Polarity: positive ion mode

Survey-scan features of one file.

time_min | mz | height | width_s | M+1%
0.33 | 571.933 | 2.8e3 | 2 | -
0.33 | 376.975 | 2.5e3 | 1 | -
0.33 | 252.884 | 2.4e3 | 2 | -
0.34 | 231.991 | 1.6e4 | 1 | -
0.34 | 196.876 | 6.2e3 | 3 | -
0.34 | 197.101 | 4.7e3 | 2 | -
0.34 | 284.137 | 2.3e3 | 2 | -
0.34 | 212.853 | 9.4e3 | 1 | -
0.34 | 213.077 | 9.2e3 | 2 | -
0.34 | 179.092 | 3.0e3 | 2 | -
0.35 | 180.904 | 8.8e3 | 2 | -
0.35 | 228.038 | 5.9e3 | 1 | -
0.35 | 392.957 | 5.3e3 | 1 | -
0.35 | 229.982 | 3.7e3 | 1 | -
0.35 | 343.876 | 3.3e3 | 2 | -
0.35 | 158.093 | 1.6e4 | 1 | -
0.35 | 110.071 | 1.6e4 | 2 | -
0.35 | 353.057 | 1.4e4 | 2 | -
0.35 | 463.985 | 1.0e4 | 1 | -
0.35 | 162.956 | 8.6e3 | 1 | -
0.35 | 385.005 | 8.3e3 | 1 | -
0.35 | 305.920 | 7.9e3 | 2 | -
0.35 | 169.058 | 7.0e3 | 1 | -
0.35 | 334.957 | 6.3e3 | 1 | -
0.35 | 263.015 | 6.3e3 | 2 | -
0.35 | 151.048 | 5.2e3 | 2 | -
0.35 | 516.032 | 4.8e3 | 1 | -
0.35 | 615.895 | 4.7e3 | 1 | -
0.35 | 192.025 | 4.5e3 | 3 | -
0.35 | 189.136 | 4.4e3 | 1 | -
0.35 | 610.982 | 3.6e3 | 1 | -
0.35 | 644.933 | 3.1e3 | 1 | -
0.35 | 289.949 | 3.1e3 | 2 | -
0.35 | 157.109 | 2.8e3 | 1 | -
0.36 | 430.017 | 1.5e4 | 2 | -
0.36 | 291.133 | 1.4e4 | 2 | -
0.36 | 467.977 | 1.3e4 | 2 | -
0.36 | 457.977 | 1.1e4 | 1 | -
0.36 | 451.998 | 9.7e3 | 1 | -
0.36 | 305.003 | 9.6e3 | 2 | -
0.36 | 420.020 | 9.6e3 | 1 | -
0.36 | 483.950 | 9.5e3 | 2 | -
0.36 | 290.149 | 9.0e3 | 2 | -
0.36 | 304.163 | 8.6e3 | 2 | -
0.36 | 125.000 | 8.5e3 | 1 | -
0.36 | 414.008 | 8.4e3 | 2 | -
0.36 | 336.952 | 7.9e3 | 3 | -
0.36 | 367.143 | 7.9e3 | 1 | -
0.36 | 614.974 | 7.7e3 | 2 | -
0.36 | 630.952 | 6.6e3 | 1 | -
0.36 | 497.933 | 5.5e3 | 1 | -
0.36 | 398.035 | 5.2e3 | 2 | -
0.36 | 523.056 | 4.8e3 | 2 | -
0.36 | 452.924 | 4.7e3 | 2 | -
0.36 | 288.985 | 4.3e3 | 2 | -
0.36 | 331.072 | 4.2e3 | 1 | -
0.36 | 577.017 | 4.1e3 | 1 | -
0.36 | 301.190 | 3.6e3 | 1 | -
0.36 | 608.964 | 3.5e3 | 4 | -
0.36 | 604.973 | 3.2e3 | 1 | -
0.36 | 777.952 | 3.1e3 | 1 | -
0.36 | 306.064 | 2.2e3 | 2 | -
0.36 | 499.928 | 2.2e3 | 2 | -
0.36 | 326.019 | 2.2e3 | 2 | -
0.36 | 445.993 | 1.1e4 | 2 | -
0.36 | 102.055 | 6.2e3 | 1 | -
0.36 | 159.077 | 4.8e3 | 2 | -
0.36 | 346.040 | 4.4e3 | 1 | -
0.36 | 383.085 | 4.0e3 | 2 | -
0.36 | 290.966 | 3.2e3 | 3 | -
0.36 | 243.031 | 3.1e3 | 3 | -
0.36 | 466.092 | 2.8e3 | 1 | -
0.36 | 313.054 | 2.5e3 | 2 | -
0.36 | 300.996 | 2.4e3 | 2 | -
0.36 | 430.231 | 2.4e3 | 1 | -
0.36 | 446.905 | 2.4e3 | 2 | -
0.36 | 533.086 | 2.3e3 | 2 | -
0.37 | 253.011 | 5.6e3 | 2 | -
0.37 | 324.051 | 5.5e3 | 2 | -
0.37 | 334.036 | 3.8e3 | 2 | -
0.37 | 340.022 | 3.4e3 | 3 | -
0.37 | 364.049 | 2.9e3 | 3 | -
0.37 | 108.010 | 2.5e3 | 2 | -
0.37 | 360.032 | 2.2e3 | 3 | -
0.37 | 261.948 | 2.2e3 | 2 | -
0.37 | 114.067 | 1.5e4 | 2 | -
0.37 | 261.104 | 9.4e3 | 2 | -
0.37 | 129.066 | 7.8e3 | 2 | -
0.37 | 674.164 | 7.3e3 | 1 | 18
0.37 | 527.399 | 5.9e3 | 1 | -
0.37 | 370.077 | 5.3e3 | 2 | -
0.37 | 113.000 | 4.9e3 | 2 | -
0.37 | 652.239 | 4.6e3 | 2 | -
0.37 | 668.146 | 4.0e3 | 2 | -
0.37 | 171.151 | 3.7e3 | 2 | -
0.37 | 594.231 | 2.8e3 | 2 | -
0.37 | 543.378 | 2.5e3 | 1 | -
0.37 | 646.202 | 2.4e3 | 2 | -
0.38 | 264.121 | 1.5e4 | 2 | -
0.38 | 332.098 | 7.1e3 | 2 | -
0.38 | 276.123 | 5.8e3 | 2 | -
0.38 | 663.098 | 5.3e3 | 2 | -
0.38 | 136.048 | 4.1e3 | 1 | -
0.38 | 647.119 | 3.8e3 | 2 | -
0.38 | 836.219 | 3.1e3 | 1 | -
0.38 | 427.097 | 2.4e3 | 3 | -
0.38 | 641.111 | 6.6e3 | 2 | 22
0.38 | 369.252 | 6.4e3 | 2 | 31
0.38 | 274.093 | 5.8e3 | 3 | -
0.38 | 825.158 | 4.3e3 | 2 | -
0.38 | 809.176 | 3.6e3 | 2 | -
0.38 | 228.981 | 3.5e3 | 2 | -
0.38 | 292.108 | 3.4e3 | 3 | -
0.38 | 450.164 | 2.9e3 | 2 | -
0.38 | 830.196 | 2.8e3 | 2 | -
0.38 | 198.020 | 2.5e3 | 2 | -
0.38 | 815.299 | 2.3e3 | 1 | -
0.39 | 851.274 | 1.1e4 | 2 | -
0.39 | 362.015 | 8.3e3 | 2 | -
0.39 | 867.247 | 7.4e3 | 1 | -
0.39 | 363.190 | 7.1e3 | 1 | -
0.39 | 803.161 | 6.4e3 | 2 | -
0.39 | 329.197 | 6.0e3 | 2 | -
0.39 | 641.104 | 5.4e3 | 2 | 26
0.39 | 403.089 | 4.8e3 | 2 | -
0.39 | 345.219 | 4.2e3 | 2 | -
0.39 | 228.978 | 3.5e3 | 3 | -
0.39 | 317.198 | 2.6e3 | 2 | -
0.40 | 517.269 | 1.4e4 | 1 | 24
0.40 | 136.062 | 1.3e4 | 2 | -
0.40 | 346.044 | 1.2e4 | 2 | -
0.40 | 112.050 | 1.2e4 | 2 | -
0.40 | 176.038 | 1.1e4 | 3 | -
0.40 | 88.022 | 9.8e3 | 2 | -
0.40 | 228.081 | 9.6e3 | 1 | -
0.40 | 324.060 | 9.4e3 | 2 | -
0.40 | 263.018 | 9.2e3 | 3 | -
0.40 | 277.103 | 9.2e3 | 2 | -
0.40 | 343.212 | 7.9e3 | 2 | -
0.40 | 272.173 | 7.3e3 | 1 | -
0.40 | 353.095 | 7.1e3 | 6 | 31
0.40 | 371.062 | 7.0e3 | 2 | -
0.40 | 187.109 | 5.7e3 | 2 | -
0.40 | 125.071 | 5.6e3 | 1 | -
0.40 | 314.086 | 5.1e3 | 3 | -
0.40 | 361.188 | 4.2e3 | 2 | -
0.40 | 330.059 | 4.2e3 | 2 | -
0.40 | 295.999 | 4.0e3 | 2 | -
0.40 | 231.101 | 3.8e3 | 2 | -
0.40 | 390.236 | 3.6e3 | 2 | -
0.40 | 238.039 | 3.6e3 | 3 | -
0.40 | 245.115 | 3.4e3 | 2 | -
0.40 | 282.119 | 3.3e3 | 2 | -
0.40 | 461.275 | 2.8e3 | 2 | -
0.40 | 384.002 | 2.6e3 | 2 | -
0.40 | 443.194 | 2.4e3 | 1 | -
0.40 | 152.057 | 2.4e3 | 3 | -
0.40 | 327.071 | 1.2e4 | 2 | -
0.40 | 172.135 | 1.0e4 | 2 | -
0.40 | 192.162 | 1.0e4 | 2 | -
0.40 | 186.111 | 9.1e3 | 3 | -
0.40 | 259.137 | 4.0e3 | 2 | -
0.40 | 311.970 | 3.5e3 | 4 | -
0.40 | 283.985 | 3.1e3 | 6 | -
0.40 | 293.948 | 2.3e3 | 6 | -
0.40 | 173.093 | 2.3e3 | 2 | -
0.41 | 275.936 | 3.4e3 | 2 | -
0.41 | 396.967 | 2.4e3 | 4 | -
0.41 | 193.931 | 6.1e3 | 7 | -
0.41 | 405.212 | 5.0e3 | 2 | -
0.41 | 207.987 | 2.7e3 | 8 | -
0.42 | 136.932 | 1.5e4 | 9 | -
0.42 | 223.965 | 3.4e3 | 10 | -
0.42 | 179.991 | 3.3e3 | 9 | -
0.42 | 172.958 | 2.9e3 | 3 | -
0.42 | 131.930 | 2.5e3 | 8 | -
0.42 | 316.999 | 5.1e3 | 5 | -
0.42 | 296.068 | 2.7e3 | 4 | -
0.42 | 344.034 | 2.6e3 | 5 | -
0.43 | 265.023 | 9.0e3 | 3 | -
0.43 | 163.971 | 4.2e3 | 4 | -
0.43 | 189.018 | 3.0e3 | 8 | -
0.43 | 204.997 | 1.3e4 | 7 | -
0.43 | 249.046 | 2.3e3 | 5 | -
0.44 | 218.154 | 4.1e3 | 7 | -
0.44 | 218.983 | 7.4e3 | 6 | -
0.44 | 169.037 | 4.0e3 | 2 | -
0.44 | 139.531 | 3.0e3 | 9 | -
0.44 | 130.526 | 2.7e3 | 8 | -
0.44 | 172.977 | 2.7e3 | 4 | -
0.44 | 233.915 | 2.2e3 | 8 | -
0.46 | 169.042 | 3.7e3 | 2 | -
0.46 | 112.007 | 3.7e3 | 6 | -
0.47 | 266.892 | 2.3e3 | 6 | -
0.48 | 646.045 | 4.6e3 | 6 | 23
0.48 | 207.029 | 2.5e3 | 10 | -
0.49 | 223.008 | 6.4e3 | 9 | -
0.49 | 156.043 | 5.0e3 | 6 | -
0.49 | 236.995 | 2.9e3 | 3 | -
0.49 | 255.945 | 3.7e3 | 6 | -
0.49 | 112.979 | 2.6e3 | 7 | -
0.50 | 123.040 | 4.9e3 | 7 | -
0.50 | 257.979 | 2.8e3 | 3 | -
0.51 | 182.986 | 2.2e3 | 7 | -
0.51 | 159.027 | 3.6e3 | 3 | -
0.51 | 255.006 | 3.3e3 | 3 | -
0.51 | 220.026 | 3.0e3 | 3 | -
0.52 | 246.093 | 1.0e4 | 6 | -
0.52 | 185.024 | 5.2e3 | 6 | -
0.52 | 108.537 | 2.8e3 | 7 | -
0.52 | 77.039 | 1.0e4 | 1 | -
0.52 | 88.023 | 1.0e4 | 2 | -
0.52 | 151.036 | 6.5e3 | 1 | -
0.52 | 196.976 | 2.4e3 | 2 | -
0.53 | 236.073 | 1.2e4 | 18 | -
0.53 | 160.134 | 1.0e4 | 3 | 10
0.53 | 136.062 | 8.7e3 | 2 | -
0.53 | 202.039 | 6.0e3 | 3 | -
0.53 | 277.103 | 5.5e3 | 2 | -
0.53 | 125.071 | 5.2e3 | 3 | -
0.53 | 258.946 | 4.3e3 | 2 | -
0.53 | 317.981 | 2.8e3 | 2 | -
0.53 | 653.102 | 2.2e3 | 2 | -
0.54 | 228.084 | 3.3e3 | 2 | -
0.54 | 515.644 | 2.3e3 | 2 | -
0.54 | 327.067 | 1.6e4 | 2 | 11
0.54 | 112.050 | 1.5e4 | 2 | -
0.54 | 348.069 | 8.9e3 | 2 | -
0.54 | 113.035 | 8.0e3 | 1 | -
0.54 | 259.137 | 6.5e3 | 2 | -
0.54 | 596.167 | 5.5e3 | 2 | 45
0.54 | 362.010 | 5.1e3 | 4 | -
0.54 | 172.133 | 4.9e3 | 1 | -
0.54 | 361.185 | 3.4e3 | 2 | -
0.54 | 371.113 | 3.2e3 | 1 | -
0.54 | 368.987 | 2.7e3 | 3 | -
0.55 | 226.961 | 1.3e4 | 3 | -
0.55 | 241.003 | 1.1e4 | 2 | -
0.55 | 192.159 | 8.7e3 | 2 | -
0.55 | 324.059 | 7.6e3 | 2 | -
0.55 | 260.043 | 4.3e3 | 2 | -
0.55 | 229.049 | 3.6e3 | 3 | -
0.55 | 259.012 | 3.0e3 | 2 | -
0.55 | 517.259 | 2.7e3 | 2 | -
0.55 | 267.979 | 2.2e3 | 2 | -
0.55 | 201.007 | 1.5e4 | 2 | -
0.55 | 265.023 | 1.4e4 | 2 | -
0.55 | 278.054 | 1.3e4 | 2 | -
0.55 | 309.048 | 1.2e4 | 3 | 8
0.55 | 110.976 | 1.1e4 | 3 | -
0.55 | 234.028 | 1.0e4 | 4 | -
0.55 | 136.024 | 9.1e3 | 2 | -
0.55 | 119.019 | 7.8e3 | 2 | -
0.55 | 173.011 | 4.6e3 | 2 | -
0.55 | 231.082 | 3.6e3 | 4 | -
0.55 | 249.046 | 3.4e3 | 6 | -
0.55 | 191.983 | 2.8e3 | 3 | -
0.55 | 146.997 | 2.6e3 | 2 | -
0.55 | 244.971 | 2.6e3 | 3 | -
0.55 | 293.072 | 2.6e3 | 2 | -
0.55 | 267.986 | 2.5e3 | 4 | -
0.56 | 297.018 | 8.2e3 | 3 | -
0.56 | 252.988 | 7.5e3 | 2 | -
0.56 | 154.036 | 4.8e3 | 3 | -
0.56 | 459.011 | 4.3e3 | 3 | -
0.56 | 365.010 | 4.2e3 | 3 | 16
0.56 | 315.023 | 4.2e3 | 2 | -
0.56 | 424.992 | 4.0e3 | 2 | -
0.56 | 185.028 | 3.8e3 | 2 | -
0.56 | 353.012 | 3.2e3 | 2 | -
0.56 | 318.999 | 2.7e3 | 2 | -
0.56 | 343.020 | 2.7e3 | 2 | -
0.56 | 395.031 | 2.4e3 | 3 | -
0.56 | 356.055 | 2.4e3 | 3 | -
0.56 | 270.996 | 2.3e3 | 2 | -
0.56 | 145.050 | 1.2e4 | 3 | -
0.56 | 393.001 | 6.4e3 | 3 | 11
0.56 | 144.103 | 5.5e3 | 3 | -
0.56 | 377.027 | 3.8e3 | 4 | -
0.56 | 316.994 | 3.0e3 | 7 | -
0.56 | 374.203 | 2.9e3 | 2 | -
0.57 | 154.990 | 7.6e3 | 158 | -
0.57 | 158.506 | 5.9e3 | 3 | -
0.57 | 167.511 | 5.7e3 | 3 | -
0.57 | 183.007 | 2.6e3 | 3 | -
0.57 | 302.970 | 9.8e3 | 4 | -
0.57 | 96.045 | 6.0e3 | 2 | -
0.57 | 320.980 | 3.3e3 | 4 | -
0.59 | 135.029 | 2.7e3 | 2 | -
0.59 | 265.026 | 1.4e4 | 3 | -
0.59 | 324.045 | 6.5e3 | 2 | 15
0.59 | 300.010 | 4.6e3 | 2 | -
0.59 | 439.011 | 2.4e3 | 3 | -
0.60 | 193.003 | 1.3e4 | 3 | -
0.60 | 272.967 | 9.2e3 | 3 | -
0.60 | 357.036 | 5.0e3 | 2 | -
0.60 | 311.035 | 2.6e3 | 3 | -
0.60 | 137.320 | 1.4e4 | 2 | -
0.60 | 237.989 | 1.2e4 | 4 | -
0.60 | 205.021 | 9.6e3 | 3 | -
0.60 | 295.065 | 7.6e3 | 3 | -
0.60 | 117.519 | 5.1e3 | 3 | -
0.60 | 374.029 | 4.2e3 | 2 | -
0.60 | 239.009 | 3.9e3 | 4 | -
0.60 | 120.019 | 2.9e3 | 3 | -
0.60 | 311.029 | 2.9e3 | 3 | -
0.60 | 394.982 | 2.6e3 | 2 | -
0.60 | 255.997 | 2.3e3 | 2 | -
0.61 | 126.524 | 2.7e3 | 3 | -
0.61 | 499.027 | 2.5e3 | 3 | -
0.61 | 223.005 | 3.0e3 | 3 | -
0.62 | 258.946 | 6.6e3 | 5 | -
0.63 | 422.027 | 6.5e3 | 4 | -
0.63 | 347.024 | 6.0e3 | 4 | -
0.63 | 404.015 | 5.5e3 | 5 | -
0.63 | 317.981 | 3.8e3 | 7 | -
0.63 | 213.015 | 3.6e3 | 4 | -
0.63 | 277.032 | 2.4e3 | 3 | -
0.64 | 229.154 | 8.8e3 | 3 | 13
0.64 | 298.044 | 3.5e3 | 5 | -
0.64 | 262.060 | 2.4e3 | 2 | -
0.64 | 167.014 | 4.5e3 | 4 | -
0.65 | 218.980 | 3.1e3 | 5 | -
0.65 | 140.998 | 5.3e3 | 3 | -
0.67 | 282.119 | 1.3e4 | 3 | -
0.67 | 405.209 | 6.3e3 | 3 | 18
0.67 | 150.078 | 4.6e3 | 3 | -
0.68 | 158.154 | 3.7e3 | 3 | 13
0.68 | 370.051 | 3.3e3 | 5 | 18
0.68 | 320.945 | 3.2e3 | 4 | -
0.68 | 136.062 | 1.3e4 | 4 | -
0.68 | 130.050 | 1.1e4 | 4 | -
0.68 | 223.032 | 6.2e3 | 4 | 18
0.68 | 255.003 | 6.0e3 | 6 | -
0.68 | 250.025 | 4.6e3 | 2 | -
0.68 | 232.013 | 4.1e3 | 3 | -
0.68 | 227.035 | 3.9e3 | 2 | -
0.68 | 278.020 | 3.5e3 | 4 | -
0.68 | 125.518 | 3.4e3 | 3 | -
0.68 | 269.529 | 3.0e3 | 3 | -
0.69 | 296.032 | 4.6e3 | 4 | 31
0.69 | 288.962 | 2.6e3 | 3 | -
0.69 | 257.059 | 2.4e3 | 4 | -
0.70 | 202.517 | 2.5e3 | 5 | -
0.70 | 445.054 | 2.5e3 | 4 | -
0.70 | 241.156 | 7.4e3 | 5 | -
0.72 | 258.946 | 4.0e3 | 4 | -
0.72 | 112.979 | 3.0e3 | 11 | -
0.72 | 338.949 | 2.4e3 | 11 | -
0.72 | 229.034 | 2.2e3 | 6 | -
0.73 | 236.070 | 1.2e4 | 1 | -
0.73 | 139.987 | 3.5e3 | 39 | -
0.73 | 272.933 | 2.3e3 | 3 | -
0.73 | 184.004 | 2.2e3 | 9 | -
0.74 | 112.007 | 2.5e3 | 22 | -
0.75 | 236.073 | 1.3e4 | 3 | -
0.75 | 173.001 | 3.9e3 | 17 | -
0.75 | 126.990 | 2.3e3 | 11 | -
0.75 | 203.034 | 1.3e4 | 17 | -
0.75 | 316.052 | 3.5e3 | 19 | -
0.75 | 239.966 | 2.5e3 | 2 | -
0.75 | 291.964 | 2.2e3 | 6 | -
0.76 | 257.975 | 7.1e3 | 4 | -
0.76 | 262.060 | 2.3e3 | 2 | -
0.76 | 290.944 | 6.0e3 | 12 | -
0.76 | 231.910 | 2.2e3 | 4 | -
0.77 | 171.993 | 3.1e3 | 88 | -
0.77 | 231.907 | 2.5e3 | 6 | -
0.77 | 289.926 | 4.5e3 | 13 | -
0.78 | 357.078 | 2.8e3 | 16 | -
0.78 | 220.023 | 7.7e3 | 13 | -
0.79 | 215.092 | 6.7e3 | 133 | -
0.79 | 298.045 | 4.4e3 | 3 | -
0.79 | 258.130 | 4.2e3 | 9 | -
0.79 | 310.000 | 2.5e3 | 6 | -
0.80 | 182.985 | 2.5e3 | 14 | -
0.80 | 239.969 | 2.4e3 | 3 | -
0.81 | 258.133 | 4.3e3 | 4 | 14
0.81 | 216.086 | 2.8e3 | 6 | -
0.81 | 147.989 | 2.4e3 | 14 | -
0.82 | 181.025 | 6.5e3 | 4 | -
0.82 | 412.980 | 4.9e3 | 6 | -
0.82 | 402.011 | 2.9e3 | 9 | -
0.82 | 386.044 | 2.9e3 | 8 | -
0.82 | 364.064 | 7.4e3 | 8 | -
0.82 | 388.065 | 4.0e3 | 6 | -
0.82 | 397.004 | 2.8e3 | 6 | 27
0.83 | 313.051 | 1.1e4 | 6 | 21
0.83 | 347.037 | 5.9e3 | 6 | -
0.83 | 380.995 | 4.3e3 | 6 | -
0.83 | 210.019 | 4.1e3 | 5 | -
0.83 | 196.988 | 3.7e3 | 6 | -
0.83 | 405.053 | 3.3e3 | 5 | 23
0.83 | 245.083 | 2.2e3 | 4 | -
0.83 | 180.541 | 3.7e3 | 6 | -
0.83 | 213.511 | 2.6e3 | 7 | -
0.83 | 216.089 | 2.4e3 | 3 | -
0.83 | 573.099 | 2.2e3 | 4 | 31
0.84 | 171.535 | 1.2e4 | 6 | 6
0.84 | 162.530 | 7.1e3 | 6 | -
